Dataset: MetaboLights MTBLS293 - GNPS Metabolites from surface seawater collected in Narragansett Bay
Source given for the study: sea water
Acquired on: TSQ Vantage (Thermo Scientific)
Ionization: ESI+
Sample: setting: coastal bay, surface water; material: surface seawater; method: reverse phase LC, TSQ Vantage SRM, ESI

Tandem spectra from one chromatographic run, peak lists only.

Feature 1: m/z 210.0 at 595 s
mz 210.2 abund 21, mz 201.1 abund 14, mz 199.5 abund 11, mz 195.1 abund 11, mz 193.9 abund 38, mz 193.0 abund 32, mz 192.0 abund 19, mz 191.1 abund 7, mz 182.2 abund 12, mz 175.1 abund 4, mz 173.9 abund 14, mz 168.8 abund 100, mz 168.1 abund 4, mz 167.2 abund 4, mz 165.1 abund 5, mz 164.0 abund 12, mz 154.1 abund 16, mz 151.2 abund 3, mz 149.2 abund 4, mz 139.1 abund 7, mz 133.2 abund 4, mz 127.2 abund 9, mz 111.2 abund 2, mz 110.0 abund 2, mz 105.0 abund 5, mz 76.0 abund 2

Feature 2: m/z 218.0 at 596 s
mz 218.1 abund 35, mz 205.8 abund 4, mz 202.2 abund 3, mz 201.0 abund 55, mz 200.0 abund 55, mz 199.1 abund 15, mz 196.9 abund 7, mz 190.0 abund 5, mz 187.2 abund 3, mz 181.4 abund 10, mz 176.9 abund 100, mz 175.9 abund 18, mz 175.0 abund 6, mz 173.1 abund 3, mz 172.2 abund 14, mz 171.0 abund 3, mz 162.1 abund 7, mz 159.1 abund 2, mz 157.1 abund 4, mz 155.1 abund 10, mz 148.1 abund 9, mz 145.0 abund 5, mz 140.2 abund 5, mz 127.9 abund 3, mz 111.2 abund 5, mz 88.0 abund 4, mz 87.2 abund 3, mz 81.1 abund 3

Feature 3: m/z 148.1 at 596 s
mz 148.0 abund 100, mz 138.7 abund 11, mz 138.1 abund 9, mz 136.1 abund 24, mz 133.6 abund 7, mz 131.0 abund 6, mz 129.9 abund 37, mz 127.6 abund 27, mz 126.9 abund 33, mz 126.2 abund 9, mz 107.2 abund 9, mz 103.9 abund 19, mz 92.0 abund 5, mz 88.9 abund 4, mz 72.0 abund 17, mz 58.1 abund 2

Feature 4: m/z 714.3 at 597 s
mz 698.6 abund 11, mz 696.4 abund 82, mz 695.7 abund 15, mz 692.9 abund 9, mz 676.9 abund 9, mz 669.5 abund 11, mz 652.3 abund 15, mz 639.3 abund 21, mz 636.5 abund 6, mz 634.2 abund 14, mz 621.2 abund 29, mz 611.4 abund 38, mz 603.7 abund 9, mz 582.2 abund 92, mz 581.2 abund 12, mz 564.6 abund 42, mz 563.9 abund 95, mz 554.3 abund 44, mz 536.4 abund 14, mz 523.4 abund 10, mz 510.0 abund 9, mz 500.2 abund 100, mz 488.2 abund 20, mz 482.0 abund 12, mz 480.0 abund 11, mz 462.3 abund 14, mz 436.4 abund 12, mz 435.0 abund 6

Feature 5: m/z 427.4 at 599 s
mz 427.3 abund 3, mz 409.2 abund 29, mz 400.2 abund 5, mz 398.1 abund 4, mz 397.2 abund 2, mz 393.2 abund 3, mz 391.0 abund 5, mz 384.0 abund 3, mz 381.0 abund 3, mz 374.0 abund 3, mz 370.1 abund 5, mz 368.9 abund 3, mz 346.0 abund 2, mz 342.6 abund 6, mz 333.4 abund 3, mz 315.5 abund 7, mz 307.3 abund 4, mz 300.9 abund 3, mz 286.9 abund 30, mz 269.0 abund 100, mz 262.0 abund 9, mz 251.1 abund 4, mz 234.2 abund 6, mz 223.1 abund 4, mz 147.0 abund 2, mz 141.2 abund 3, mz 128.9 abund 21

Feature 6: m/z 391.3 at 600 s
mz 384.7 abund 25, mz 383.7 abund 3, mz 375.2 abund 46, mz 365.5 abund 5, mz 356.7 abund 13, mz 352.0 abund 54, mz 346.9 abund 11, mz 339.0 abund 6, mz 335.2 abund 4, mz 322.4 abund 4, mz 321.9 abund 10, mz 304.2 abund 15, mz 287.1 abund 7, mz 281.1 abund 32, mz 280.0 abund 57, mz 279.3 abund 11, mz 267.1 abund 5, mz 261.4 abund 8, mz 250.3 abund 7, mz 239.0 abund 8, mz 195.2 abund 8, mz 168.9 abund 24, mz 167.0 abund 16, mz 150.8 abund 29, mz 149.8 abund 100, mz 148.9 abund 28

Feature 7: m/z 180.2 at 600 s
mz 180.1 abund 100, mz 175.0 abund 14, mz 168.4 abund 25, mz 167.8 abund 15, mz 165.0 abund 6, mz 162.0 abund 35, mz 159.5 abund 35, mz 157.2 abund 4, mz 152.2 abund 30, mz 151.2 abund 7, mz 148.1 abund 3, mz 138.9 abund 12, mz 138.2 abund 2, mz 137.0 abund 11, mz 136.0 abund 1, mz 135.1 abund 8, mz 134.0 abund 13, mz 124.1 abund 8, mz 120.2 abund 11, mz 116.0 abund 1, mz 97.1 abund 4, mz 90.0 abund 7, mz 87.9 abund 13, mz 84.8 abund 5, mz 83.1 abund 1, mz 69.8 abund 4

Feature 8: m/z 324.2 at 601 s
mz 318.8 abund 3, mz 310.2 abund 2, mz 307.9 abund 2, mz 307.1 abund 15, mz 289.4 abund 2, mz 288.8 abund 3, mz 281.4 abund 6, mz 280.1 abund 3, mz 279.0 abund 4, mz 269.1 abund 100, mz 268.1 abund 38, mz 258.4 abund 2, mz 252.6 abund 2, mz 245.0 abund 2, mz 236.9 abund 2, mz 203.1 abund 2, mz 107.1 abund 2

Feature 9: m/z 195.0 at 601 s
mz 195.1 abund 5, mz 177.0 abund 10, mz 171.9 abund 2, mz 167.1 abund 3, mz 165.9 abund 2, mz 158.9 abund 3, mz 153.8 abund 100, mz 152.9 abund 3, mz 151.0 abund 2, mz 138.0 abund 6, mz 136.1 abund 2, mz 135.0 abund 20, mz 133.0 abund 6, mz 88.9 abund 4, mz 58.0 abund 5

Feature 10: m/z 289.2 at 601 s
mz 289.2 abund 13, mz 286.1 abund 9, mz 271.9 abund 12, mz 271.0 abund 100, mz 268.6 abund 15, mz 266.0 abund 7, mz 265.2 abund 10, mz 261.2 abund 7, mz 253.3 abund 10, mz 249.9 abund 3, mz 247.8 abund 24, mz 243.2 abund 13, mz 242.2 abund 5, mz 240.7 abund 12, mz 237.3 abund 6, mz 231.0 abund 32, mz 221.0 abund 3, mz 217.0 abund 18, mz 213.1 abund 14, mz 189.2 abund 14, mz 179.2 abund 5, mz 172.9 abund 6, mz 160.9 abund 3, mz 158.9 abund 2, mz 145.1 abund 3, mz 126.9 abund 13

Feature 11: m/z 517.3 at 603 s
mz 508.0 abund 4, mz 499.1 abund 100, mz 481.1 abund 9, mz 478.7 abund 22, mz 473.4 abund 28, mz 471.0 abund 55, mz 455.7 abund 13, mz 442.9 abund 6, mz 438.2 abund 15, mz 429.2 abund 9, mz 416.5 abund 6, mz 398.8 abund 7, mz 384.1 abund 5, mz 366.8 abund 16, mz 353.2 abund 4, mz 339.3 abund 8, mz 330.3 abund 16, mz 323.2 abund 29, mz 309.2 abund 9, mz 307.3 abund 12, mz 245.9 abund 12, mz 227.3 abund 9, mz 207.2 abund 29, mz 191.2 abund 13, mz 188.8 abund 12, mz 177.6 abund 9, mz 177.0 abund 17, mz 171.0 abund 4

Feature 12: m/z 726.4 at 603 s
mz 726.8 abund 9, mz 708.2 abund 13, mz 702.7 abund 4, mz 694.7 abund 5, mz 693.8 abund 4, mz 691.6 abund 3, mz 691.0 abund 9, mz 682.3 abund 3, mz 659.9 abund 12, mz 593.3 abund 100, mz 578.9 abund 5, mz 575.2 abund 5, mz 565.6 abund 18, mz 561.0 abund 4, mz 548.5 abund 9, mz 500.2 abund 73, mz 494.3 abund 3, mz 482.3 abund 6, mz 480.2 abund 6, mz 452.4 abund 17, mz 443.1 abund 17, mz 435.3 abund 14, mz 411.2 abund 3, mz 390.3 abund 6, mz 367.2 abund 11, mz 339.2 abund 12, mz 254.0 abund 4, mz 253.1 abund 5

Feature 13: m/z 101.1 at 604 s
mz 101.0 abund 3, mz 84.1 abund 10, mz 82.9 abund 13, mz 74.2 abund 7, mz 72.9 abund 15, mz 60.0 abund 100, mz 58.8 abund 37, mz 57.9 abund 12, mz 55.0 abund 10

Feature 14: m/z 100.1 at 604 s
mz 100.1 abund 5, mz 91.1 abund 56, mz 83.0 abund 100, mz 82.1 abund 14, mz 72.9 abund 14, mz 71.9 abund 67, mz 59.1 abund 21

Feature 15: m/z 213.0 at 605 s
mz 213.2 abund 14, mz 210.6 abund 5, mz 202.0 abund 10, mz 197.1 abund 19, mz 196.0 abund 36, mz 195.1 abund 19, mz 191.1 abund 4, mz 186.2 abund 10, mz 185.6 abund 17, mz 182.2 abund 6, mz 179.1 abund 6, mz 175.7 abund 15, mz 172.9 abund 100, mz 170.8 abund 4, mz 168.0 abund 24, mz 166.9 abund 20, mz 165.0 abund 5, mz 158.1 abund 63, mz 152.0 abund 6, mz 150.1 abund 6, mz 130.9 abund 8, mz 120.9 abund 9, mz 113.0 abund 5, mz 109.0 abund 10, mz 88.1 abund 20, mz 81.1 abund 8, mz 75.8 abund 4, mz 71.9 abund 10

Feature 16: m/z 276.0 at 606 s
mz 276.0 abund 7, mz 261.2 abund 3, mz 259.1 abund 14, mz 258.2 abund 17, mz 241.1 abund 7, mz 240.2 abund 10, mz 236.1 abund 4, mz 234.8 abund 100, mz 233.9 abund 2, mz 232.0 abund 3, mz 231.1 abund 11, mz 230.3 abund 11, mz 229.3 abund 8, mz 214.0 abund 3, mz 205.3 abund 2, mz 201.3 abund 7, mz 200.3 abund 2, mz 193.1 abund 7, mz 185.0 abund 4, mz 176.1 abund 5, mz 164.2 abund 2

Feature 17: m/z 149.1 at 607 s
mz 148.9 abund 100, mz 140.5 abund 10, mz 137.0 abund 6, mz 133.9 abund 2, mz 132.1 abund 8, mz 131.1 abund 52, mz 128.6 abund 16, mz 128.0 abund 25, mz 121.1 abund 33, mz 116.9 abund 23, mz 108.0 abund 4, mz 107.0 abund 20, mz 105.0 abund 6, mz 103.9 abund 15, mz 81.1 abund 4, mz 73.0 abund 57, mz 58.9 abund 4

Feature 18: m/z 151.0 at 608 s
mz 150.9 abund 8, mz 139.0 abund 25, mz 134.1 abund 3, mz 133.0 abund 41, mz 130.4 abund 100, mz 129.9 abund 66, mz 123.0 abund 9, mz 109.9 abund 48, mz 109.0 abund 3, mz 107.0 abund 7, mz 88.9 abund 36

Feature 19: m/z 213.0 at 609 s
mz 213.1 abund 15, mz 198.1 abund 6, mz 197.2 abund 2, mz 195.0 abund 80, mz 194.1 abund 11, mz 192.1 abund 5, mz 185.1 abund 9, mz 180.9 abund 7, mz 177.2 abund 5, mz 176.2 abund 3, mz 171.9 abund 17, mz 171.0 abund 19, mz 170.2 abund 59, mz 166.8 abund 100, mz 163.0 abund 9, mz 153.3 abund 3, mz 149.1 abund 4, mz 131.0 abund 6, mz 125.3 abund 3, mz 118.9 abund 29, mz 114.2 abund 3, mz 107.0 abund 5, mz 103.0 abund 3, mz 98.8 abund 3, mz 94.9 abund 5, mz 94.0 abund 17, mz 88.0 abund 11, mz 83.0 abund 3

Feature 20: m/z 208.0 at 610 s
mz 208.0 abund 22, mz 203.8 abund 4, mz 196.3 abund 6, mz 192.2 abund 5, mz 191.0 abund 4, mz 190.0 abund 16, mz 189.0 abund 2, mz 184.9 abund 23, mz 180.3 abund 4, mz 178.2 abund 6, mz 166.9 abund 100, mz 165.1 abund 9, mz 164.0 abund 2, mz 162.0 abund 2, mz 151.1 abund 7, mz 149.1 abund 31, mz 148.2 abund 3, mz 124.2 abund 2, mz 122.9 abund 12, mz 122.3 abund 2, mz 120.8 abund 3, mz 117.9 abund 3, mz 87.0 abund 2

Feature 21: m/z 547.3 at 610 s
mz 530.1 abund 7, mz 529.1 abund 21, mz 525.4 abund 8, mz 517.5 abund 4, mz 512.1 abund 6, mz 511.0 abund 6, mz 503.1 abund 98, mz 492.2 abund 7, mz 475.1 abund 10, mz 459.3 abund 100, mz 441.3 abund 21, mz 415.3 abund 57, mz 408.7 abund 9, mz 397.2 abund 13, mz 353.1 abund 35, mz 347.1 abund 13, mz 330.2 abund 4, mz 327.2 abund 22, mz 309.3 abund 17, mz 308.8 abund 17, mz 265.0 abund 93, mz 251.1 abund 5, mz 222.9 abund 6, mz 221.1 abund 42, mz 219.0 abund 5, mz 177.1 abund 88, mz 175.1 abund 13, mz 173.3 abund 9

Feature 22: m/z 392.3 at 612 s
mz 383.4 abund 4, mz 375.0 abund 3, mz 374.2 abund 7, mz 304.9 abund 2, mz 280.1 abund 38, mz 278.8 abund 8, mz 261.6 abund 6, mz 260.6 abund 12, mz 251.1 abund 4, mz 230.1 abund 3, mz 168.0 abund 12, mz 166.9 abund 14, mz 149.9 abund 39, mz 148.9 abund 100

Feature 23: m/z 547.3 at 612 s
mz 539.7 abund 5, mz 531.1 abund 100, mz 530.2 abund 6, mz 513.3 abund 9, mz 512.0 abund 5, mz 504.2 abund 8, mz 503.3 abund 22, mz 485.2 abund 19, mz 484.7 abund 12, mz 460.2 abund 21, mz 459.3 abund 15, mz 442.1 abund 7, mz 398.0 abund 7, mz 397.0 abund 18, mz 373.9 abund 5, mz 354.0 abund 11, mz 328.1 abund 6, mz 323.2 abund 6, mz 310.3 abund 8, mz 297.2 abund 6, mz 266.2 abund 6, mz 265.1 abund 14, mz 263.1 abund 10, mz 221.1 abund 8, mz 191.2 abund 5, mz 177.8 abund 18, mz 177.1 abund 20, mz 175.0 abund 15

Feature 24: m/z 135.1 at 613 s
mz 117.9 abund 2, mz 117.0 abund 78, mz 107.1 abund 4, mz 93.0 abund 3, mz 88.9 abund 100, mz 72.9 abund 49

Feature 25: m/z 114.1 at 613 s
mz 114.0 abund 18, mz 102.2 abund 2, mz 96.9 abund 4, mz 96.0 abund 9, mz 93.4 abund 9, mz 90.9 abund 2, mz 78.9 abund 11, mz 72.9 abund 100, mz 68.9 abund 5, mz 67.8 abund 3

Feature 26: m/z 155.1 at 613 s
mz 155.0 abund 100, mz 142.9 abund 2, mz 138.1 abund 1, mz 137.0 abund 39, mz 135.0 abund 1, mz 134.1 abund 5, mz 127.1 abund 6, mz 125.0 abund 1, mz 122.7 abund 1, mz 119.0 abund 3, mz 113.9 abund 15, mz 113.1 abund 2, mz 112.2 abund 3, mz 111.2 abund 6, mz 109.9 abund 1, mz 109.0 abund 25, mz 107.0 abund 1, mz 97.0 abund 5, mz 94.9 abund 5, mz 73.0 abund 25, mz 70.7 abund 1, mz 59.0 abund 3

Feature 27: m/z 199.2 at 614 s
mz 199.1 abund 100, mz 182.2 abund 3, mz 181.2 abund 22, mz 171.1 abund 4, mz 163.1 abund 4, mz 162.3 abund 3, mz 157.9 abund 78, mz 157.1 abund 4, mz 129.1 abund 4, mz 115.0 abund 4, mz 112.0 abund 3, mz 111.1 abund 10, mz 108.1 abund 3, mz 106.9 abund 5, mz 101.0 abund 3, mz 97.9 abund 8, mz 97.0 abund 10, mz 95.9 abund 3, mz 95.0 abund 3, mz 94.0 abund 4, mz 92.9 abund 5, mz 84.0 abund 8, mz 83.0 abund 12, mz 81.9 abund 3, mz 81.0 abund 5, mz 71.0 abund 3, mz 69.9 abund 5, mz 68.9 abund 6

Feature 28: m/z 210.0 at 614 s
mz 210.1 abund 20, mz 194.2 abund 12, mz 193.1 abund 9, mz 192.0 abund 26, mz 191.0 abund 9, mz 182.2 abund 10, mz 175.0 abund 4, mz 173.8 abund 28, mz 173.0 abund 6, mz 168.8 abund 100, mz 165.1 abund 4, mz 154.0 abund 10, mz 151.0 abund 4, mz 135.0 abund 4, mz 127.1 abund 7, mz 66.9 abund 3

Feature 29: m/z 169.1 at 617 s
mz 169.3 abund 6, mz 151.9 abund 4, mz 150.9 abund 30, mz 141.1 abund 13, mz 132.9 abund 31, mz 127.9 abund 12, mz 126.8 abund 6, mz 123.1 abund 15, mz 111.0 abund 4, mz 108.9 abund 100, mz 85.0 abund 2, mz 80.9 abund 3

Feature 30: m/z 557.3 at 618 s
mz 539.2 abund 33, mz 535.8 abund 10, mz 520.9 abund 5, mz 519.3 abund 14, mz 516.2 abund 25, mz 515.2 abund 100, mz 500.9 abund 12, mz 499.3 abund 6, mz 488.3 abund 6, mz 487.1 abund 28, mz 476.2 abund 4, mz 474.5 abund 18, mz 434.8 abund 7, mz 413.5 abund 6, mz 402.3 abund 4, mz 401.3 abund 62, mz 399.7 abund 7, mz 395.4 abund 14, mz 385.0 abund 7, mz 384.1 abund 3, mz 377.4 abund 3, mz 376.0 abund 4, mz 372.9 abund 5, mz 327.3 abund 8, mz 325.2 abund 5, mz 261.8 abund 4, mz 259.1 abund 3, mz 229.1 abund 9

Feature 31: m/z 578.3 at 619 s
mz 564.3 abund 4, mz 562.2 abund 80, mz 561.1 abund 100, mz 553.2 abund 2, mz 544.0 abund 9, mz 543.3 abund 11, mz 541.8 abund 3, mz 525.1 abund 3, mz 521.8 abund 5, mz 515.0 abund 3, mz 492.2 abund 2, mz 473.8 abund 2, mz 467.0 abund 2, mz 309.3 abund 3, mz 299.3 abund 3, mz 278.8 abund 3, mz 265.3 abund 4, mz 235.0 abund 4

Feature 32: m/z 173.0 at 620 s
mz 172.9 abund 21, mz 160.9 abund 2, mz 156.1 abund 31, mz 155.0 abund 22, mz 149.9 abund 3, mz 134.8 abund 2, mz 131.9 abund 100, mz 90.0 abund 3, mz 88.9 abund 4

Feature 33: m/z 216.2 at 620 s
mz 216.2 abund 29, mz 205.1 abund 3, mz 201.2 abund 7, mz 199.1 abund 17, mz 198.5 abund 6, mz 197.9 abund 100, mz 174.9 abund 21, mz 174.2 abund 2, mz 173.1 abund 5, mz 171.2 abund 13, mz 170.0 abund 4

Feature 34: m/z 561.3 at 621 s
mz 553.3 abund 20, mz 543.0 abund 100, mz 526.0 abund 10, mz 524.9 abund 6, mz 522.8 abund 8, mz 521.2 abund 5, mz 500.9 abund 12, mz 499.2 abund 22, mz 481.3 abund 14, mz 454.5 abund 11, mz 447.0 abund 4, mz 446.1 abund 12, mz 434.1 abund 15, mz 427.2 abund 4, mz 415.2 abund 10, mz 385.2 abund 11, mz 366.8 abund 11, mz 341.0 abund 5, mz 326.8 abund 10, mz 323.0 abund 22, mz 295.2 abund 10, mz 279.1 abund 20, mz 251.1 abund 7, mz 235.1 abund 4, mz 221.4 abund 32, mz 201.2 abund 11, mz 178.9 abund 4, mz 176.8 abund 6

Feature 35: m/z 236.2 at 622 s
mz 236.0 abund 19, mz 224.5 abund 9, mz 219.0 abund 44, mz 218.1 abund 19, mz 212.8 abund 12, mz 208.8 abund 9, mz 207.9 abund 10, mz 204.2 abund 5, mz 201.2 abund 16, mz 200.0 abund 11, mz 194.9 abund 28, mz 194.3 abund 6, mz 191.1 abund 100, mz 190.3 abund 30, mz 188.9 abund 6, mz 180.2 abund 38, mz 179.1 abund 16, mz 177.0 abund 16, mz 173.0 abund 11, mz 164.1 abund 6, mz 163.3 abund 4, mz 159.1 abund 5, mz 146.0 abund 7, mz 138.2 abund 7, mz 130.0 abund 6, mz 106.8 abund 9, mz 104.7 abund 4, mz 73.0 abund 5

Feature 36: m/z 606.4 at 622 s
mz 597.7 abund 40, mz 596.8 abund 23, mz 588.5 abund 34, mz 588.0 abund 53, mz 578.2 abund 11, mz 574.4 abund 9, mz 570.2 abund 23, mz 566.3 abund 18, mz 564.4 abund 12, mz 561.2 abund 100, mz 559.9 abund 29, mz 556.0 abund 12, mz 543.2 abund 18, mz 515.2 abund 8, mz 513.2 abund 41, mz 508.2 abund 14, mz 493.3 abund 10, mz 454.9 abund 28, mz 447.5 abund 24, mz 427.2 abund 9, mz 416.2 abund 34, mz 414.5 abund 10, mz 411.3 abund 9, mz 393.2 abund 9, mz 385.1 abund 14, mz 309.3 abund 10, mz 256.4 abund 22, mz 221.0 abund 8

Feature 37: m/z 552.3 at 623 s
mz 545.7 abund 29, mz 536.1 abund 20, mz 535.5 abund 100, mz 531.7 abund 26, mz 517.7 abund 14, mz 516.8 abund 21, mz 506.5 abund 7, mz 500.0 abund 22, mz 493.6 abund 31, mz 481.2 abund 9, mz 471.4 abund 26, mz 466.7 abund 8, mz 447.2 abund 10, mz 439.4 abund 7, mz 413.0 abund 7, mz 412.2 abund 16, mz 408.8 abund 21, mz 389.8 abund 6, mz 365.0 abund 4, mz 359.3 abund 40

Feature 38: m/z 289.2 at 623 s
mz 289.3 abund 16, mz 271.1 abund 69, mz 265.9 abund 28, mz 262.9 abund 4, mz 261.2 abund 11, mz 253.0 abund 15, mz 251.2 abund 4, mz 247.9 abund 100, mz 242.9 abund 39, mz 239.0 abund 3, mz 232.0 abund 4, mz 226.1 abund 2, mz 224.9 abund 10, mz 216.9 abund 11, mz 213.1 abund 9, mz 210.7 abund 8, mz 208.2 abund 18, mz 195.2 abund 14, mz 191.2 abund 10, mz 174.3 abund 8, mz 167.2 abund 7, mz 160.9 abund 5, mz 156.2 abund 8, mz 149.0 abund 4, mz 144.9 abund 23, mz 109.0 abund 16, mz 107.0 abund 19, mz 91.9 abund 6

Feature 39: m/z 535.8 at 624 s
mz 527.1 abund 17, mz 518.9 abund 29, mz 518.2 abund 48, mz 517.1 abund 88, mz 505.2 abund 25, mz 499.4 abund 100, mz 498.6 abund 16, mz 496.4 abund 59, mz 486.2 abund 34, mz 481.1 abund 25, mz 452.8 abund 19, mz 446.2 abund 25, mz 438.2 abund 21, mz 424.0 abund 65, mz 408.3 abund 12, mz 403.8 abund 22, mz 388.8 abund 34, mz 375.3 abund 20, mz 373.0 abund 78, mz 366.1 abund 22, mz 358.2 abund 27, mz 355.0 abund 41, mz 343.3 abund 20, mz 334.1 abund 26, mz 318.1 abund 20, mz 263.1 abund 19, mz 260.1 abund 13, mz 232.4 abund 26

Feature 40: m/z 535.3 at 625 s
mz 517.3 abund 90, mz 516.2 abund 21, mz 504.4 abund 22, mz 499.3 abund 100, mz 488.5 abund 4, mz 481.9 abund 7, mz 481.2 abund 49, mz 476.9 abund 19, mz 473.1 abund 41, mz 439.1 abund 14, mz 428.2 abund 35, mz 419.2 abund 15, mz 415.9 abund 11, mz 413.0 abund 18, mz 405.6 abund 42, mz 391.1 abund 16, mz 389.2 abund 10, mz 385.1 abund 21, mz 375.0 abund 24, mz 371.5 abund 4, mz 371.0 abund 30, mz 370.1 abund 2, mz 350.2 abund 4, mz 321.2 abund 16, mz 293.0 abund 4, mz 267.2 abund 7, mz 237.1 abund 3

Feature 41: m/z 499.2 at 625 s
mz 489.8 abund 27, mz 482.0 abund 20, mz 481.2 abund 100, mz 463.2 abund 51, mz 454.2 abund 10, mz 450.6 abund 6, mz 445.1 abund 25, mz 435.3 abund 7, mz 427.1 abund 10, mz 417.3 abund 6, mz 409.1 abund 6, mz 404.7 abund 7, mz 383.9 abund 7, mz 363.0 abund 9, mz 361.4 abund 7, mz 353.1 abund 6, mz 345.0 abund 11, mz 337.3 abund 64, mz 335.5 abund 7, mz 334.2 abund 7, mz 319.1 abund 39, mz 281.3 abund 8, mz 263.1 abund 12, mz 245.1 abund 48, mz 227.2 abund 38, mz 197.1 abund 6, mz 185.3 abund 11, mz 175.2 abund 10

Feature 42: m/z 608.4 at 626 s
mz 592.2 abund 100, mz 591.2 abund 44, mz 573.2 abund 72, mz 547.9 abund 3, mz 397.6 abund 2

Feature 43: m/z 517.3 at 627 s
mz 508.6 abund 5, mz 508.0 abund 21, mz 499.3 abund 100, mz 498.6 abund 46, mz 481.1 abund 48, mz 480.1 abund 26, mz 478.4 abund 14, mz 474.3 abund 24, mz 473.0 abund 7, mz 471.0 abund 17, mz 460.3 abund 7, mz 458.3 abund 10, mz 457.2 abund 15, mz 446.0 abund 11, mz 441.9 abund 22, mz 440.3 abund 7, mz 436.0 abund 6, mz 404.0 abund 37, mz 402.2 abund 2, mz 393.1 abund 29, mz 386.3 abund 5, mz 385.5 abund 16, mz 319.4 abund 41, mz 281.1 abund 19, mz 267.3 abund 13, mz 227.2 abund 13

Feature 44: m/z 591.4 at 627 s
mz 582.0 abund 45, mz 573.3 abund 100, mz 555.3 abund 12, mz 554.7 abund 40, mz 547.4 abund 97, mz 503.3 abund 56, mz 485.1 abund 59, mz 459.9 abund 47, mz 441.1 abund 36, mz 433.1 abund 15, mz 415.2 abund 12, mz 397.3 abund 48, mz 374.6 abund 10, mz 371.4 abund 36, mz 352.6 abund 10, mz 327.2 abund 13, mz 323.4 abund 13, mz 309.2 abund 75, mz 281.3 abund 9, mz 267.5 abund 9, mz 265.1 abund 90, mz 262.7 abund 13, mz 223.3 abund 17, mz 221.2 abund 69, mz 219.1 abund 16, mz 183.0 abund 8, mz 177.0 abund 85, mz 175.1 abund 12

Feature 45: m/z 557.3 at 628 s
mz 549.2 abund 3, mz 540.2 abund 3, mz 539.3 abund 6, mz 517.1 abund 8, mz 516.2 abund 57, mz 515.2 abund 100, mz 488.2 abund 16, mz 487.2 abund 33, mz 402.2 abund 20, mz 401.2 abund 71, mz 396.3 abund 11, mz 395.2 abund 21, mz 385.2 abund 2, mz 357.1 abund 2, mz 354.4 abund 2, mz 353.0 abund 2, mz 335.2 abund 2, mz 325.3 abund 2, mz 321.4 abund 2, mz 279.0 abund 2, mz 259.2 abund 4, mz 203.0 abund 3

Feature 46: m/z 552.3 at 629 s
mz 536.5 abund 100, mz 535.7 abund 14, mz 522.1 abund 7, mz 518.0 abund 7, mz 501.1 abund 33, mz 483.3 abund 16, mz 478.8 abund 8, mz 473.5 abund 23, mz 447.0 abund 8, mz 418.1 abund 19, mz 410.9 abund 11, mz 396.7 abund 18, mz 395.2 abund 19, mz 389.2 abund 7, mz 353.6 abund 5, mz 352.1 abund 20, mz 350.3 abund 23, mz 338.2 abund 14, mz 332.3 abund 13, mz 325.1 abund 40, mz 320.0 abund 37, mz 293.1 abund 13, mz 287.1 abund 70, mz 249.1 abund 14, mz 246.3 abund 31, mz 243.1 abund 25, mz 223.0 abund 27, mz 184.1 abund 10

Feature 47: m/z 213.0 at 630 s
mz 213.1 abund 27, mz 203.9 abund 6, mz 196.1 abund 11, mz 195.0 abund 97, mz 194.1 abund 24, mz 192.4 abund 11, mz 185.2 abund 9, mz 184.4 abund 6, mz 178.2 abund 4, mz 177.1 abund 13, mz 171.9 abund 32, mz 171.0 abund 7, mz 170.1 abund 10, mz 169.3 abund 2, mz 166.8 abund 100, mz 163.0 abund 7, mz 152.1 abund 15, mz 130.9 abund 9, mz 119.9 abund 3, mz 118.9 abund 32, mz 109.2 abund 5, mz 107.0 abund 6, mz 97.0 abund 5, mz 95.1 abund 7, mz 94.0 abund 23, mz 87.8 abund 13, mz 81.0 abund 4, mz 72.1 abund 2

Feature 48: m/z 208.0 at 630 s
mz 208.2 abund 15, mz 191.1 abund 5, mz 190.0 abund 11, mz 185.0 abund 16, mz 180.1 abund 4, mz 167.0 abund 100, mz 164.3 abund 5, mz 163.2 abund 4, mz 162.2 abund 6, mz 149.1 abund 16, mz 147.1 abund 6, mz 117.9 abund 3, mz 108.0 abund 2, mz 104.9 abund 3, mz 98.1 abund 4

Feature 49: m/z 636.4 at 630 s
mz 618.8 abund 22, mz 599.9 abund 7, mz 591.6 abund 4, mz 591.0 abund 100, mz 590.0 abund 5, mz 577.1 abund 16, mz 573.1 abund 12, mz 570.8 abund 23, mz 569.3 abund 5, mz 496.5 abund 3, mz 489.3 abund 4, mz 474.1 abund 4, mz 461.0 abund 3, mz 397.3 abund 6, mz 353.0 abund 20, mz 311.4 abund 3, mz 309.0 abund 3, mz 307.0 abund 3, mz 265.1 abund 11, mz 222.9 abund 5

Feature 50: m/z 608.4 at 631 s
mz 601.4 abund 16, mz 598.4 abund 12, mz 593.3 abund 100, mz 592.2 abund 22, mz 591.4 abund 3, mz 574.2 abund 59, mz 566.2 abund 4, mz 550.0 abund 4, mz 526.7 abund 5, mz 523.4 abund 3, mz 512.1 abund 4, mz 486.0 abund 7, mz 451.2 abund 8, mz 441.3 abund 5, mz 383.7 abund 3, mz 355.2 abund 5, mz 316.4 abund 3, mz 309.4 abund 3, mz 285.4 abund 7, mz 284.0 abund 4

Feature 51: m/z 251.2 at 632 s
mz 251.1 abund 6, mz 233.8 abund 9, mz 233.0 abund 40, mz 232.1 abund 2, mz 223.0 abund 7, mz 215.1 abund 8, mz 210.0 abund 14, mz 209.3 abund 4, mz 208.2 abund 5, mz 204.9 abund 6, mz 201.0 abund 5, mz 193.0 abund 12, mz 192.1 abund 2, mz 181.1 abund 4, mz 177.0 abund 8, mz 175.0 abund 74, mz 169.3 abund 3, mz 167.2 abund 2, mz 160.9 abund 5, mz 152.9 abund 3, mz 137.0 abund 5, mz 135.1 abund 8, mz 134.6 abund 7, mz 116.9 abund 100, mz 114.9 abund 3, mz 101.0 abund 6
